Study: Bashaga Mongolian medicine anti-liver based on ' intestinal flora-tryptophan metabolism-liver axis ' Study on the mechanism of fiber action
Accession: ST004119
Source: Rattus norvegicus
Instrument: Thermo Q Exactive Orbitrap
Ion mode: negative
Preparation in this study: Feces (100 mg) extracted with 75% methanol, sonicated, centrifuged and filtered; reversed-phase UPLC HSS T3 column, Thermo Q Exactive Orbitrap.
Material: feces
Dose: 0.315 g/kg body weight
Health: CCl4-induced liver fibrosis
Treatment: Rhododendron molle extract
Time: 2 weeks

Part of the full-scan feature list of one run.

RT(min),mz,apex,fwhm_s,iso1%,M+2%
2.85,117.0180,5.0e5,8,-,-
2.85,265.0499,3.9e5,6,-,-
2.85,200.0557,3.1e5,17,-,-
2.85,108.0441,2.3e5,13,-,-
2.85,264.9681,2.3e5,8,-,-
2.85,275.0109,2.2e5,8,-,-
2.85,239.0591,2.1e5,10,-,-
2.85,280.9618,1.9e5,6,-,-
2.85,174.0762,1.8e5,10,-,-
2.85,281.9708,1.8e5,10,-,-
2.85,417.0971,1.7e5,8,-,-
2.85,291.9955,1.7e5,17,-,-
2.85,221.0120,1.6e5,15,-,-
2.85,191.0917,1.6e5,11,-,-
2.85,475.1644,1.3e5,11,-,-
2.85,234.0438,1.2e5,17,-,-
2.85,283.0495,1.2e5,13,-,-
2.85,276.0180,1.2e5,8,-,-
2.85,257.1141,1.1e5,17,-,-
2.85,193.0497,1.1e5,8,-,-
2.85,293.0337,1.1e5,17,-,-
2.85,196.0608,1.1e5,21,-,-
2.85,248.1138,9.9e4,13,-,-
2.85,205.0170,9.4e4,13,-,-
2.85,257.0777,9.3e4,17,-,-
2.85,243.0983,9.2e4,17,-,-
2.85,286.0931,9.2e4,23,-,-
2.85,415.1720,9.0e4,19,-,-
2.85,249.0976,8.9e4,17,-,-
2.85,283.1299,8.8e4,19,-,-
2.85,304.1040,8.6e4,10,-,-
2.85,273.1092,8.3e4,17,-,-
2.85,136.0392,7.7e4,23,-,-
2.85,255.1348,7.3e4,8,-,-
2.85,304.0495,7.1e4,19,-,-
2.85,154.0611,7.0e4,36,-,-
2.85,231.0507,7.0e4,13,-,-
2.85,255.0544,6.9e4,21,-,-
2.85,213.1238,6.7e4,13,-,-
2.85,297.1453,6.4e4,17,-,-
2.85,270.0618,6.2e4,13,-,-
2.85,289.0932,6.0e4,19,-,-
2.85,323.0984,5.5e4,15,-,-
2.85,287.0775,5.3e4,21,-,-
2.89,186.0763,5.1e5,13,-,-
2.89,220.0279,3.9e5,13,-,-
2.89,262.0390,3.6e5,11,-,-
2.89,295.0492,2.4e5,15,-,-
2.89,233.0122,2.3e5,11,-,-
2.89,214.0714,2.2e5,15,-,-
2.89,477.1801,2.0e5,11,38,-
2.89,173.0447,2.0e5,19,-,-
2.89,278.0340,1.9e5,17,-,-
2.89,294.0655,1.9e5,13,-,-
2.89,298.0601,1.8e5,8,-,-
2.89,264.0549,1.8e5,13,-,-
2.89,138.0185,1.7e5,8,-,-
2.89,237.0436,1.6e5,23,-,-
2.89,235.1183,1.5e5,11,-,-
2.89,315.1451,1.4e5,11,-,-
2.89,211.0718,1.3e5,19,-,-
2.89,215.1395,1.2e5,13,-,-
2.89,215.1031,1.1e5,19,-,-
2.89,212.0559,1.0e5,17,-,-
2.89,289.0861,1.0e5,13,-,-
2.89,303.0182,9.6e4,13,-,-
2.89,311.0805,9.3e4,15,-,-
2.89,185.0446,9.2e4,15,-,-
2.89,256.0826,9.0e4,34,-,-
2.89,219.0869,8.9e4,17,-,-
2.89,847.7726,8.7e4,8,-,-
2.89,217.0712,8.7e4,23,-,-
2.89,245.0664,8.2e4,19,-,-
2.89,306.0652,8.0e4,15,-,-
2.89,335.0447,7.7e4,8,-,-
2.89,179.0375,7.1e4,13,-,-
2.89,258.0618,6.9e4,17,-,-
2.89,415.0818,6.7e4,13,-,-
2.89,201.0398,6.7e4,19,-,-
2.89,229.0349,6.7e4,11,-,-
2.89,261.0616,6.5e4,23,-,-
2.89,337.0603,6.2e4,17,-,-
2.89,181.0707,6.0e4,40,-,-
2.89,333.0761,5.6e4,15,-,-
2.89,274.0394,5.6e4,32,-,-
2.89,309.1094,5.0e4,17,-,-
2.89,355.1509,4.6e4,8,-,-
2.89,251.1036,4.0e4,15,-,-
2.92,241.0827,4.1e5,11,-,-
2.92,246.0983,2.9e5,11,-,-
2.92,193.0168,2.4e5,19,-,-
2.92,244.1188,2.2e5,13,-,-
2.92,279.0544,2.1e5,28,-,-
2.92,288.0549,2.1e5,8,-,-
2.92,295.0856,2.0e5,13,-,-
2.92,242.0667,1.5e5,19,-,-
2.92,287.0885,1.3e5,8,-,-
2.92,232.1186,1.3e5,21,-,-
2.92,247.0280,1.3e5,15,-,-
2.92,253.0828,1.1e5,13,-,-
2.92,223.0643,1.1e5,11,-,-
2.92,228.0509,1.1e5,17,-,-
2.92,255.0984,1.0e5,21,-,-
2.92,329.1352,9.8e4,13,-,-
2.92,253.0749,9.1e4,17,-,-
2.92,301.9973,8.9e4,19,-,-
2.92,401.1017,8.7e4,8,-,-
2.92,221.0485,8.4e4,28,-,-
2.92,309.0652,7.9e4,19,-,-
2.92,284.0774,7.5e4,13,-,-
2.92,260.0234,6.5e4,25,-,-
2.92,132.8990,6.4e4,31,-,-
2.92,239.0667,6.4e4,11,-,-
2.92,267.1350,5.4e4,19,-,-
2.92,330.1669,5.0e4,15,-,-
2.96,173.0810,5.8e5,19,-,-
2.96,258.0982,2.6e5,21,-,-
2.96,284.0597,2.6e5,6,-,-
2.96,164.0708,2.6e5,8,-,-
2.96,230.1030,2.1e5,13,-,-
2.96,251.0595,2.1e5,21,-,-
2.96,281.0701,2.0e5,26,-,-
2.96,334.1410,1.9e5,11,-,-
2.96,323.0806,1.8e5,26,-,-
2.96,295.1031,1.7e5,8,-,-
2.96,271.0936,1.6e5,13,-,-
2.96,321.1554,1.5e5,15,-,-
2.96,231.0329,1.3e5,13,-,-
2.96,226.0716,1.3e5,21,-,-
2.96,225.0876,1.2e5,21,-,-
2.96,244.0824,1.2e5,21,-,-
2.96,218.0123,1.1e5,19,-,-
2.96,243.0507,1.1e5,13,-,-
2.96,299.1248,1.0e5,13,-,-
2.96,353.1360,9.0e4,13,-,-
2.96,292.0497,9.0e4,25,-,-
2.96,429.0966,8.6e4,13,-,-
2.96,289.0499,8.4e4,19,-,-
2.96,339.0758,8.0e4,17,-,-
2.96,263.0773,7.7e4,23,-,-
2.96,175.0603,7.6e4,21,-,-
2.96,216.0331,7.5e4,15,-,-
2.96,113.0231,7.2e4,21,-,-
2.96,229.1189,7.0e4,23,-,-
2.96,358.1981,6.6e4,11,-,-
2.96,102.9475,6.6e4,23,-,-
2.96,143.0339,6.3e4,19,-,-
2.96,334.0601,5.7e4,11,-,-
2.96,273.0621,5.4e4,17,-,-
2.96,259.0823,5.4e4,19,-,-
2.96,273.1457,5.3e4,11,-,-
2.96,173.9253,5.1e4,11,-,-
2.96,441.2127,5.0e4,8,-,-
2.96,277.1196,4.9e4,11,-,-
2.96,219.0329,4.4e4,15,-,-
2.96,375.0758,3.9e4,15,-,-
2.99,305.1605,4.9e5,19,-,-
2.99,215.0015,4.3e5,8,-,-
2.99,318.0286,4.2e5,11,-,-
2.99,232.0281,3.1e5,27,-,-
2.99,275.1137,3.0e5,19,-,-
2.99,269.1144,1.7e5,15,-,-
2.99,161.0809,1.6e5,15,-,-
2.99,307.1762,1.4e5,13,-,-
2.99,171.0654,1.3e5,13,-,-
2.99,321.0650,1.2e5,28,-,-
2.99,159.0289,1.2e5,13,-,-
2.99,231.0387,1.1e5,9,-,-
2.99,299.0804,1.1e5,13,-,-
2.99,240.0875,1.1e5,42,-,-
2.99,213.0875,9.4e4,21,-,-
2.99,229.0825,9.4e4,23,-,-
2.99,270.0983,9.4e4,19,-,-
2.99,168.0657,8.6e4,27,-,-
2.99,258.1459,8.2e4,8,-,-
2.99,158.0812,8.0e4,8,-,-
2.99,205.1076,7.8e4,13,-,-
2.99,199.0605,7.8e4,26,-,-
2.99,297.1092,7.8e4,19,-,-
2.99,222.0402,5.7e4,11,-,-
3.03,233.1027,5.6e5,13,-,-
3.03,273.0981,2.4e5,15,-,-
3.03,200.0922,1.8e5,17,-,-
3.03,253.1191,1.5e5,17,-,-
3.03,277.1292,1.4e5,21,-,-
3.03,308.0796,1.2e5,32,-,-
3.03,202.1079,9.8e4,13,-,-
3.03,230.0125,8.4e4,9,-,-
3.03,367.1063,7.4e4,23,-,-
3.07,204.0296,5.7e5,11,23,-
3.07,189.0761,4.8e5,9,-,-
3.07,156.0656,4.7e5,17,-,-
3.07,273.1344,3.5e5,11,-,-
3.07,214.1080,1.8e5,13,-,-
3.07,245.0123,1.6e5,11,-,-
3.07,249.0437,1.3e5,25,-,-
3.07,227.1397,1.3e5,11,-,-
3.07,317.0337,1.1e5,17,-,-
3.07,191.0377,8.5e4,9,-,-
3.07,263.1500,6.3e4,13,-,-
3.07,290.0707,5.7e4,15,-,-
3.10,303.1561,4.0e5,9,-,-
3.10,265.0752,3.4e5,15,-,-
3.10,249.0073,3.3e5,9,-,-
3.10,311.1248,3.1e5,11,-,-
3.10,219.1233,3.0e5,15,-,-
3.10,205.0612,2.9e5,6,-,-
3.10,176.0345,2.8e5,9,-,-
3.10,301.0942,2.0e5,11,-,-
3.10,201.0221,1.9e5,11,-,-
3.10,193.0975,1.8e5,9,-,-
3.10,215.0379,1.7e5,9,-,-
3.10,229.1554,1.6e5,13,-,-
3.10,269.0779,1.6e5,11,-,-
3.10,397.2230,1.3e5,13,-,-
3.10,229.0172,1.3e5,13,-,-
3.10,319.1396,1.2e5,19,-,-
3.10,293.1509,1.1e5,13,-,-
3.10,333.0651,1.1e5,15,-,-
3.10,148.0394,1.1e5,11,-,-
3.10,228.0873,1.1e5,28,-,-
3.10,317.1243,1.0e5,19,-,-
3.10,240.0510,9.9e4,11,-,-
3.10,365.0904,9.1e4,36,-,-
3.10,242.1032,8.5e4,30,-,-
3.10,306.1098,8.5e4,19,-,-
3.10,312.1091,8.2e4,11,-,-
3.10,363.0755,8.1e4,17,-,-
3.10,224.0560,7.7e4,44,-,-
3.10,307.9907,7.1e4,9,-,-
3.10,268.0828,7.0e4,23,-,-
3.10,122.0599,7.0e4,17,-,-
3.10,246.0441,6.2e4,17,-,-
3.10,338.0887,6.0e4,11,-,-
3.10,337.1410,5.3e4,21,-,-
3.10,182.0815,5.3e4,17,-,-
3.10,199.8503,3.7e4,17,-,-
3.14,293.0702,5.9e5,11,13,-
3.14,267.0909,4.0e5,11,-,-
3.14,124.0392,3.1e5,13,-,-
3.14,284.1139,2.7e5,11,-,-
3.14,297.0661,2.4e5,11,-,-
3.14,247.1184,1.7e5,11,-,-
3.14,319.0491,1.2e5,19,-,-
3.14,194.0452,1.1e5,23,-,-
3.14,229.0713,1.0e5,26,-,-
3.14,309.1456,8.6e4,13,-,-
3.14,519.1437,8.1e4,13,-,-
3.14,166.0500,8.1e4,32,-,-
3.14,287.0596,8.0e4,17,-,-
3.14,215.0493,8.0e4,9,-,-
3.14,150.0550,7.9e4,15,-,-
3.14,289.1292,6.6e4,21,-,-
3.14,256.1191,5.5e4,13,-,-
3.14,349.1868,5.3e4,13,-,-
3.14,248.0722,5.1e4,15,-,-
3.14,305.1146,4.2e4,9,-,-
3.14,381.1220,4.1e4,15,-,-
3.17,276.0988,5.2e5,11,-,-
3.17,239.1034,4.9e5,11,-,-
3.17,241.0715,4.7e5,9,-,-
3.17,323.1611,4.4e5,9,-,-
3.17,231.0870,4.2e5,19,-,-
3.17,273.0438,3.9e5,9,-,-
3.17,187.0604,3.2e5,15,-,-
3.17,263.0673,3.1e5,6,-,-
3.17,145.0496,2.9e5,11,-,-
3.17,259.0281,2.2e5,11,-,-
3.17,254.0668,2.1e5,11,-,-
3.17,232.1088,2.0e5,6,-,-
3.17,216.0872,1.9e5,32,-,-
3.17,179.0342,1.8e5,11,-,-
3.17,282.0441,1.7e5,9,-,-
3.17,198.0765,1.7e5,23,-,-
3.17,291.1813,1.5e5,13,-,-
3.17,243.0617,1.4e5,17,-,-
3.17,243.0331,1.3e5,6,-,-
3.17,499.1280,1.3e5,9,-,-
3.17,187.0968,1.1e5,30,-,-
3.17,245.1028,1.1e5,19,-,-
3.17,243.8991,1.0e5,13,-,-
3.17,443.2286,9.7e4,19,-,-
3.17,283.0935,9.4e4,28,-,-
3.17,210.0402,9.0e4,13,-,-
3.17,225.0763,8.3e4,11,-,-
3.17,230.9966,6.7e4,9,-,-
3.17,311.1686,6.7e4,15,-,-
3.17,327.1102,6.7e4,21,-,-
3.17,335.1255,5.6e4,21,-,-
3.17,245.0487,5.3e4,13,-,-
3.17,345.1553,5.2e4,13,-,-
3.17,169.0497,4.8e4,21,-,-
3.17,118.9315,4.7e4,25,-,-
3.21,303.1449,5.8e5,19,17,-
3.21,301.1292,4.3e5,17,-,-
3.21,321.1012,4.2e5,15,25,-
3.21,203.0918,3.9e5,11,-,-
3.21,305.0701,3.8e5,23,-,-
3.21,235.0643,3.5e5,32,-,-
3.21,341.0623,2.9e5,9,-,-
3.21,461.1852,2.6e5,19,24,-
3.21,175.0967,2.4e5,11,-,-
3.21,323.1169,2.1e5,19,19,-
3.21,295.0965,1.9e5,13,-,-
3.21,435.1301,1.7e5,19,-,-
3.21,295.1661,1.7e5,11,-,-
3.21,332.0779,1.4e5,11,-,-
3.21,347.0805,1.1e5,27,-,-
3.21,362.1452,9.7e4,21,-,-
3.21,337.0405,9.4e4,17,-,-
3.21,275.0597,7.8e4,26,-,-
3.21,321.1096,7.7e4,15,-,-
3.21,185.0812,7.1e4,23,-,-
3.21,330.0652,6.8e4,13,-,-
3.21,261.1243,6.7e4,9,-,-
3.21,350.0885,6.6e4,11,-,-
3.21,169.0861,5.3e4,15,-,-
3.21,505.1751,5.0e4,17,-,-
3.21,255.0619,5.0e4,15,-,-
3.24,385.1073,5.8e4,15,-,-
3.24,266.1032,4.0e4,11,-,-
3.28,277.0753,1.9e5,15,-,-
3.28,257.0676,1.5e5,9,-,-
3.28,411.1117,1.3e5,17,-,-
3.28,455.2865,8.4e4,9,-,-
3.28,243.1712,7.8e4,9,-,-
3.28,441.0866,7.6e4,11,-,-
3.32,257.1029,5.0e5,27,-,-
3.32,281.1065,4.5e5,9,-,-
3.32,261.1343,4.3e5,30,12,-
3.32,176.0344,3.6e5,10,-,-
3.32,363.1594,3.1e5,8,-,-
3.32,527.0866,3.1e5,6,-,-
3.32,289.0748,3.0e5,25,-,-
3.32,351.0544,2.7e5,9,-,-
3.32,457.1177,2.5e5,27,-,-
3.32,409.2809,2.4e5,13,-,-
3.32,297.0980,2.4e5,9,-,-
3.32,227.0567,2.4e5,9,-,-
3.32,339.1113,2.2e5,9,-,-
3.32,483.0968,2.1e5,9,-,-
3.32,223.0602,2.1e5,6,-,-
3.32,472.2764,2.0e5,13,-,-
3.32,425.1029,2.0e5,11,-,-
3.32,144.0444,1.9e5,9,-,-
3.32,539.1701,1.7e5,10,-,-
3.32,248.0561,1.7e5,10,-,-
3.32,274.0332,1.7e5,6,-,-
3.32,594.2408,1.7e5,10,-,-
3.32,189.1124,1.6e5,17,-,-
3.32,523.1747,1.5e5,8,-,-
3.32,453.0860,1.5e5,11,-,-
3.32,335.0806,1.5e5,38,-,-
3.32,211.0604,1.3e5,23,-,-
3.32,299.0707,1.3e5,15,-,-
3.32,213.0763,1.2e5,30,-,-
3.32,389.0911,1.2e5,21,-,-
3.32,243.0872,1.2e5,38,-,-
3.32,259.0724,1.1e5,9,-,-
3.32,296.1138,1.1e5,11,-,-
3.32,257.0599,1.1e5,6,-,-
3.32,171.1017,1.1e5,8,-,-
3.32,409.1510,1.0e5,10,-,-
3.32,238.0176,9.7e4,8,-,-
3.32,317.0701,8.9e4,27,-,-
3.32,188.0345,8.7e4,19,-,-
3.32,194.9051,8.6e4,30,-,-
3.32,359.0441,8.6e4,15,-,-
3.32,246.1425,8.6e4,17,-,-
3.32,307.9720,8.4e4,15,-,-
3.32,256.0699,7.0e4,15,-,-
3.32,333.1556,6.6e4,25,-,-
3.32,113.9250,6.6e4,31,-,-
3.32,334.1049,6.5e4,17,-,-
3.32,287.1039,6.3e4,12,-,-
3.32,681.2756,6.1e4,12,-,-
3.32,233.0487,5.9e4,8,-,-
3.32,356.0464,5.9e4,15,-,-
3.32,267.0987,5.8e4,13,-,-
3.32,362.0998,4.3e4,19,-,-
3.35,451.2549,5.0e4,10,-,-
3.35,112.9979,4.3e4,15,-,-
3.39,201.0761,2.6e5,12,-,-
3.39,271.0824,2.1e5,10,-,-
3.39,117.0544,1.8e5,12,-,-
3.39,237.0876,1.1e5,8,-,-
3.39,239.0922,9.1e4,12,-,-
3.39,226.0588,3.6e4,12,-,-
3.39,127.0137,3.4e4,12,-,-
3.41,269.1030,5.1e5,8,-,-
3.41,379.1763,5.0e5,10,-,-
3.41,314.1067,4.3e5,8,22,-
3.41,359.0805,3.9e5,17,-,-
3.41,255.0872,2.6e5,27,-,-
3.41,159.0652,2.4e5,21,-,-
3.41,467.0650,2.3e5,12,-,-
3.41,365.1269,2.2e5,31,-,-
3.41,262.0719,1.6e5,15,-,-
3.41,501.1437,1.6e5,14,-,-
3.41,545.3331,1.4e5,23,-,-
